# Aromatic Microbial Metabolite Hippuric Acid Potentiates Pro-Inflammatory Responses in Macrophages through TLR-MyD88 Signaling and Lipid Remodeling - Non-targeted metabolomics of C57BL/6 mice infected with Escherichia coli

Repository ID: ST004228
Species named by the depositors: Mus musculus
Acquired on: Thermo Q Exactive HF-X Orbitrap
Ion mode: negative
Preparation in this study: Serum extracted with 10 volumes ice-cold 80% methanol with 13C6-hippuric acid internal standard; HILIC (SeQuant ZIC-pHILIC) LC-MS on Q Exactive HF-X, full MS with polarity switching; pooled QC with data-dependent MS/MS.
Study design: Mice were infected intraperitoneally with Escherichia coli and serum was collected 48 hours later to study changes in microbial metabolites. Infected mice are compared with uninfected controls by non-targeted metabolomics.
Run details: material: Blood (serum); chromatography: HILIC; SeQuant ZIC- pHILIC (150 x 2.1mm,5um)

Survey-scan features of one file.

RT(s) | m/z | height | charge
165 | 186.1580 | 1.3e5 | -
165 | 211.0977 | 1.0e5 | -
165 | 83.0502 | 9.8e4 | -
166 | 135.0451 | 7.8e5 | -
166 | 127.0399 | 4.2e5 | -
166 | 68.9957 | 3.6e5 | -
166 | 87.0087 | 2.9e5 | -
166 | 170.1186 | 2.5e5 | -
166 | 241.0722 | 1.2e5 | -
167 | 125.0545 | 4.5e6 | 1
167 | 129.0556 | 2.0e6 | -
167 | 256.2364 | 1.3e6 | -
167 | 311.1688 | 1.1e6 | -
167 | 208.0649 | 9.8e5 | -
167 | 213.0154 | 8.9e5 | -
167 | 196.0252 | 8.7e5 | -
167 | 151.0400 | 7.1e5 | -
167 | 145.0505 | 7.0e5 | -
167 | 297.1530 | 4.0e5 | 1
167 | 74.9910 | 3.2e5 | -
167 | 83.0251 | 3.2e5 | -
167 | 141.0112 | 3.1e5 | -
167 | 238.1086 | 2.7e5 | -
167 | 326.1877 | 2.6e5 | -
167 | 349.2056 | 2.5e5 | -
167 | 257.1759 | 2.3e5 | -
167 | 159.1026 | 2.2e5 | -
167 | 260.1293 | 2.0e5 | -
167 | 223.1089 | 2.0e5 | -
167 | 114.9362 | 1.8e5 | -
167 | 407.0070 | 1.4e5 | -
167 | 262.1450 | 1.4e5 | -
167 | 203.0925 | 1.4e5 | -
167 | 386.1822 | 1.2e5 | -
167 | 213.1497 | 1.2e5 | -
167 | 313.1649 | 1.2e5 | -
167 | 169.0506 | 1.2e5 | -
167 | 227.0927 | 1.2e5 | -
167 | 227.1652 | 1.1e5 | -
167 | 100.0404 | 1.1e5 | -
167 | 422.2029 | 1.1e5 | -
167 | 79.9574 | 1.0e5 | -
168 | 194.0492 | 4.6e6 | -
168 | 264.1371 | 4.0e6 | -
168 | 76.0121 | 3.9e6 | -
168 | 369.1496 | 3.7e6 | -
168 | 423.0021 | 3.0e6 | -
168 | 178.0510 | 2.4e6 | -
168 | 391.1317 | 2.0e6 | -
168 | 395.1590 | 2.0e6 | -
168 | 117.0556 | 1.9e6 | -
168 | 136.9913 | 1.8e6 | -
168 | 185.0681 | 1.5e6 | -
168 | 143.0348 | 1.1e6 | -
168 | 138.0655 | 1.1e6 | -
168 | 283.9964 | 9.6e5 | -
168 | 281.2487 | 9.5e5 | 1
168 | 154.0605 | 9.2e5 | -
168 | 139.0776 | 8.8e5 | -
168 | 133.9916 | 8.4e5 | -
168 | 215.0926 | 7.7e5 | -
168 | 133.0869 | 5.9e5 | -
168 | 209.0019 | 5.8e5 | -
168 | 157.0505 | 4.9e5 | -
168 | 206.0531 | 3.6e5 | -
168 | 159.0662 | 3.4e5 | -
168 | 226.1086 | 3.1e5 | -
168 | 233.1031 | 2.8e5 | -
168 | 187.0611 | 2.7e5 | -
168 | 173.0455 | 2.6e5 | -
168 | 170.0822 | 2.2e5 | -
168 | 330.1712 | 2.1e5 | -
168 | 141.0556 | 2.1e5 | -
168 | 231.0874 | 2.1e5 | -
168 | 245.1031 | 2.1e5 | -
168 | 208.0979 | 1.9e5 | -
168 | 199.0612 | 1.9e5 | -
168 | 167.0201 | 1.8e5 | -
168 | 99.0087 | 1.7e5 | -
168 | 269.2124 | 1.7e5 | -
168 | 299.2017 | 1.7e5 | -
168 | 96.0091 | 1.6e5 | -
168 | 227.0715 | 1.6e5 | -
168 | 217.1080 | 1.6e5 | -
168 | 293.1797 | 1.5e5 | -
168 | 201.1133 | 1.5e5 | -
168 | 229.1081 | 1.5e5 | -
168 | 235.1214 | 1.4e5 | -
168 | 138.9874 | 1.4e5 | -
168 | 97.0658 | 1.4e5 | -
168 | 270.2520 | 1.4e5 | -
168 | 131.0348 | 1.3e5 | -
168 | 153.0921 | 1.2e5 | -
168 | 155.0350 | 1.1e5 | -
168 | 153.0385 | 1.1e5 | -
168 | 136.0262 | 1.1e5 | -
168 | 142.0509 | 1.1e5 | -
169 | 241.0927 | 4.1e6 | -
169 | 75.0138 | 8.0e5 | -
169 | 111.0199 | 6.8e5 | -
169 | 243.1603 | 5.1e5 | -
169 | 129.0305 | 4.1e5 | -
169 | 103.0400 | 3.4e5 | -
169 | 156.0666 | 3.2e5 | -
169 | 137.0355 | 2.9e5 | -
169 | 201.0769 | 2.8e5 | -
169 | 145.0869 | 2.5e5 | -
169 | 173.0819 | 2.0e5 | -
169 | 150.0559 | 1.7e5 | -
169 | 94.0298 | 1.6e5 | -
169 | 197.1547 | 1.5e5 | -
169 | 373.1147 | 1.4e5 | -
169 | 196.0979 | 1.4e5 | -
169 | 75.0446 | 1.3e5 | -
169 | 151.0764 | 1.2e5 | -
170 | 115.0400 | 1.7e6 | 1
170 | 175.0724 | 7.0e5 | -
170 | 110.9757 | 5.2e5 | -
170 | 226.9870 | 3.6e5 | -
170 | 132.9293 | 1.5e5 | -
171 | 89.0244 | 1.9e6 | -
173 | 130.9311 | 2.3e5 | -
173 | 178.9033 | 1.3e5 | -
174 | 183.0679 | 4.6e5 | -
176 | 229.1445 | 1.7e5 | -
176 | 114.0686 | 1.2e5 | -
176 | 88.0404 | 1.0e5 | -
177 | 76.9700 | 7.8e5 | -
177 | 75.0037 | 5.3e5 | -
177 | 75.0448 | 1.0e5 | -
177 | 93.9723 | 9.4e4 | -
178 | 82.9541 | 1.5e5 | -
179 | 163.0616 | 1.2e5 | -
179 | 112.0404 | 1.1e5 | -
179 | 84.9512 | 9.2e4 | -
180 | 94.9788 | 1.2e5 | -
182 | 73.0295 | 4.0e6 | -
183 | 189.0769 | 1.1e5 | -
183 | 242.9613 | 9.3e4 | -
184 | 199.1704 | 1.4e6 | -
184 | 75.0209 | 1.3e5 | -
184 | 167.0350 | 1.1e5 | -
185 | 87.0451 | 5.8e6 | -
185 | 93.0013 | 1.3e6 | -
185 | 75.0204 | 1.3e5 | -
185 | 411.0899 | 1.2e5 | -
186 | 73.0295 | 4.6e6 | -
186 | 112.9856 | 3.7e6 | -
186 | 171.1391 | 3.4e6 | -
186 | 126.0608 | 2.4e6 | -
189 | 75.0140 | 3.9e5 | -
189 | 166.0515 | 3.5e5 | -
192 | 168.9994 | 1.2e6 | -
192 | 150.9887 | 1.8e5 | -
193 | 358.0366 | 2.7e5 | -
194 | 126.0608 | 2.3e6 | -
195 | 93.0013 | 1.3e6 | -
196 | 167.0536 | 1.2e5 | -
197 | 87.0451 | 5.6e6 | -
197 | 172.9579 | 9.4e5 | -
199 | 76.9700 | 8.4e5 | -
199 | 75.0100 | 6.4e5 | -
199 | 115.0036 | 1.7e5 | -
199 | 75.0126 | 1.5e5 | -
200 | 213.0154 | 4.5e5 | -
200 | 79.9573 | 9.8e4 | -
201 | 171.1391 | 3.4e6 | -
201 | 93.0013 | 1.3e6 | -
203 | 75.0141 | 1.5e5 | -
204 | 93.0014 | 1.2e6 | -
204 | 75.0100 | 3.7e5 | -
204 | 74.9909 | 3.3e5 | -
206 | 112.9856 | 3.9e6 | -
210 | 93.0014 | 1.4e6 | -
210 | 235.9537 | 4.2e5 | -
210 | 273.0765 | 3.3e5 | -
210 | 75.0102 | 2.9e5 | -
210 | 199.1340 | 1.4e5 | -
210 | 313.9311 | 1.3e5 | -
211 | 87.0452 | 5.7e6 | -
211 | 89.0244 | 2.5e6 | -
211 | 173.0455 | 3.1e5 | -
211 | 146.9659 | 1.5e5 | -
212 | 76.9700 | 8.7e5 | -
212 | 126.9050 | 1.3e5 | -
212 | 339.9274 | 1.1e5 | -
213 | 129.0921 | 3.9e6 | -
213 | 95.9801 | 8.5e5 | -
214 | 110.0247 | 9.4e4 | -
217 | 199.1704 | 1.5e6 | -
217 | 85.0295 | 1.0e6 | -
218 | 112.9856 | 3.5e6 | -
218 | 84.0091 | 1.6e6 | -
221 | 79.9573 | 9.7e4 | -
221 | 302.9281 | 9.3e4 | -
222 | 129.0921 | 3.8e6 | -
222 | 76.9700 | 8.2e5 | -
222 | 166.0518 | 2.6e5 | -
223 | 87.0452 | 5.3e6 | -
223 | 93.0013 | 1.4e6 | -
227 | 95.9801 | 8.1e5 | -
227 | 79.9573 | 9.7e4 | -
228 | 73.0295 | 4.0e6 | -
228 | 112.9856 | 3.8e6 | -
228 | 93.0013 | 1.4e6 | -
228 | 172.9578 | 1.1e6 | -
228 | 259.9208 | 1.3e5 | -
228 | 167.0538 | 1.2e5 | -
228 | 215.1289 | 1.0e5 | -
229 | 87.0451 | 5.7e6 | -
229 | 91.0233 | 1.6e5 | -
230 | 89.0244 | 2.0e6 | -
231 | 298.9136 | 1.8e5 | -
231 | 380.9056 | 1.2e5 | 1
233 | 76.9700 | 8.6e5 | -
235 | 84.0091 | 1.4e6 | 1
235 | 239.0440 | 1.8e5 | -
235 | 94.9788 | 1.3e5 | -
236 | 87.0452 | 5.4e6 | -
236 | 440.8725 | 1.3e5 | 1
237 | 112.9856 | 3.6e6 | -
237 | 91.9571 | 9.9e4 | -
238 | 73.0295 | 3.8e6 | -
238 | 169.0982 | 8.9e5 | -
238 | 166.0584 | 9.3e4 | -
239 | 93.0014 | 1.4e6 | -
240 | 87.0452 | 5.5e6 | -
246 | 129.0921 | 3.9e6 | -
246 | 76.9701 | 8.0e5 | -
247 | 73.0295 | 3.7e6 | -
247 | 237.1246 | 3.1e6 | -
247 | 93.0014 | 1.6e6 | -
247 | 95.9802 | 8.8e5 | -
250 | 115.0400 | 1.1e6 | -
250 | 79.9574 | 1.0e5 | -
251 | 129.0921 | 3.9e6 | -
251 | 414.8761 | 1.2e5 | -
252 | 87.0452 | 5.6e6 | -
252 | 140.9863 | 1.3e5 | -
254 | 220.9364 | 1.0e5 | -
255 | 112.9856 | 3.6e6 | -
255 | 171.0327 | 1.4e5 | -
255 | 79.9574 | 1.1e5 | -
256 | 199.1704 | 1.7e6 | -
256 | 115.0400 | 1.2e6 | -
256 | 96.9601 | 3.1e5 | -
256 | 343.0725 | 1.4e5 | -
257 | 695.4295 | 3.2e5 | 1
259 | 84.0091 | 1.5e6 | -
259 | 85.0295 | 1.0e6 | -
259 | 75.0081 | 1.3e5 | -
260 | 171.1391 | 3.6e6 | -
260 | 135.9450 | 2.5e5 | -
260 | 79.9574 | 1.1e5 | -
261 | 129.0921 | 3.8e6 | -
261 | 518.8502 | 9.2e4 | -
262 | 112.9856 | 3.7e6 | -
262 | 203.1112 | 1.0e5 | -
264 | 135.0663 | 2.8e6 | -
264 | 172.9579 | 1.0e6 | -
265 | 95.9802 | 8.9e5 | -
265 | 74.9908 | 4.3e5 | -
267 | 219.1756 | 5.0e6 | -
268 | 196.0285 | 1.1e5 | -
269 | 135.0663 | 4.9e6 | 1
269 | 89.0245 | 1.8e6 | -
270 | 73.0295 | 4.0e6 | -
270 | 317.0174 | 6.6e5 | -
272 | 135.0663 | 5.7e6 | 1
272 | 93.0014 | 1.4e6 | -
272 | 238.0438 | 2.6e5 | -
272 | 134.0490 | 2.2e5 | -
272 | 354.1403 | 1.9e5 | -
272 | 279.1259 | 1.4e5 | -
272 | 94.9824 | 1.4e5 | -
272 | 166.0583 | 1.0e5 | -
273 | 75.0088 | 4.6e6 | -
273 | 169.0983 | 9.9e5 | -
273 | 76.9701 | 9.1e5 | -
273 | 316.0211 | 1.9e5 | -
274 | 239.0402 | 9.0e5 | -
274 | 261.0221 | 1.3e5 | -
276 | 112.9857 | 3.6e6 | -
276 | 84.0091 | 1.5e6 | -
276 | 174.9568 | 1.5e5 | -
276 | 161.0627 | 1.4e5 | -
277 | 219.1756 | 4.7e6 | -
277 | 129.0922 | 3.7e6 | -
277 | 73.0295 | 3.7e6 | -
277 | 171.1392 | 3.2e6 | -
277 | 170.9969 | 1.1e6 | -
277 | 115.0401 | 1.1e6 | -
277 | 75.0451 | 1.3e5 | -
277 | 448.1797 | 1.3e5 | -
278 | 237.1246 | 3.3e6 | -
278 | 237.0917 | 2.1e6 | 1
278 | 85.0295 | 1.1e6 | -
278 | 163.1129 | 9.8e5 | -
278 | 221.0296 | 1.2e5 | -
279 | 95.9802 | 9.1e5 | -
280 | 411.0571 | 1.3e5 | -
281 | 134.0491 | 7.1e5 | -
281 | 128.0353 | 5.3e5 | -
284 | 112.9856 | 3.7e6 | -
285 | 219.1755 | 5.2e6 | -
285 | 129.0921 | 3.8e6 | -
285 | 95.9802 | 9.3e5 | -
286 | 84.0091 | 1.5e6 | -
286 | 76.9700 | 9.4e5 | -
286 | 134.0491 | 7.9e5 | -
287 | 93.0013 | 1.5e6 | -
287 | 124.9913 | 2.5e5 | -
289 | 129.0921 | 3.8e6 | -
291 | 172.9579 | 1.2e6 | -
291 | 166.0584 | 9.2e4 | -
293 | 167.0538 | 1.2e5 | -
294 | 163.1129 | 1.1e6 | -
295 | 87.0451 | 5.8e6 | -
295 | 237.1246 | 3.2e6 | -
295 | 115.0400 | 1.2e6 | -
295 | 152.0353 | 9.3e5 | -
295 | 95.9801 | 9.2e5 | -
296 | 171.1391 | 3.5e6 | -
296 | 84.0091 | 1.4e6 | -
296 | 123.0216 | 9.0e4 | -
297 | 87.0451 | 5.5e6 | -
298 | 129.0921 | 3.8e6 | -
298 | 96.9774 | 6.5e5 | -
298 | 392.0319 | 1.5e5 | -
299 | 89.0244 | 2.1e6 | -
299 | 184.0711 | 1.2e6 | -
303 | 75.0087 | 5.2e6 | -
303 | 184.0711 | 1.4e6 | 1
303 | 93.0013 | 1.2e6 | -
304 | 170.9969 | 9.1e5 | -
305 | 172.9579 | 1.1e6 | -
306 | 87.0451 | 5.2e6 | -
307 | 157.1215 | 1.2e5 | -
308 | 112.9856 | 3.6e6 | -
308 | 163.1128 | 1.1e6 | -
308 | 95.9801 | 9.9e5 | -
308 | 76.9700 | 8.9e5 | -
308 | 410.0423 | 1.1e5 | -
308 | 235.1215 | 1.1e5 | -
310 | 171.1391 | 3.4e6 | -
310 | 79.9574 | 9.1e4 | -
311 | 73.0295 | 4.0e6 | -
312 | 115.0400 | 1.1e6 | -
312 | 172.9578 | 1.1e6 | -
314 | 219.1755 | 5.1e6 | -
314 | 129.0921 | 3.8e6 | -
315 | 199.1704 | 1.6e6 | -
318 | 163.1129 | 1.2e6 | -
318 | 85.0295 | 1.1e6 | -
319 | 93.0014 | 1.3e6 | -
319 | 76.9701 | 1.0e6 | -
319 | 172.9579 | 1.0e6 | -
320 | 84.0091 | 1.4e6 | -
320 | 166.0585 | 1.1e5 | -
322 | 112.9856 | 3.4e6 | -
323 | 93.0013 | 1.3e6 | -
323 | 74.9908 | 4.3e5 | -
325 | 237.1246 | 3.6e6 | -
325 | 112.9856 | 3.1e6 | -
325 | 95.9801 | 9.5e5 | -
327 | 152.0353 | 8.1e5 | -
328 | 76.9700 | 9.1e5 | -
329 | 73.0295 | 3.9e6 | -
329 | 173.0955 | 6.9e5 | -
329 | 385.1870 | 9.0e4 | -
331 | 172.9579 | 1.2e6 | -
331 | 348.0643 | 3.9e5 | -
331 | 156.0754 | 2.0e5 | -
332 | 171.1391 | 3.3e6 | -
332 | 199.1704 | 1.4e6 | -
332 | 93.0013 | 1.3e6 | -
332 | 85.0295 | 1.1e6 | -
332 | 163.1129 | 1.0e6 | -
338 | 79.9573 | 9.7e4 | -
339 | 76.9700 | 9.2e5 | -
340 | 129.0921 | 3.5e6 | -
340 | 93.0013 | 1.3e6 | -
340 | 170.9969 | 1.1e6 | -
341 | 89.0244 | 2.0e6 | -
341 | 84.0091 | 1.5e6 | -
341 | 115.0400 | 1.1e6 | -
341 | 147.0298 | 1.2e5 | -
341 | 79.9574 | 9.6e4 | -
342 | 167.0538 | 1.2e5 | -
342 | 379.0566 | 9.9e4 | -
342 | 75.9622 | 9.1e4 | -
345 | 78.9189 | 7.9e5 | -
346 | 87.0452 | 5.5e6 | -
346 | 80.9168 | 1.2e6 | -
347 | 172.9579 | 1.7e6 | -
347 | 74.9908 | 3.9e5 | -
348 | 75.0087 | 2.1e6 | -
348 | 147.0297 | 1.3e5 | -
349 | 78.9188 | 1.3e6 | -
349 | 95.9801 | 9.4e5 | -
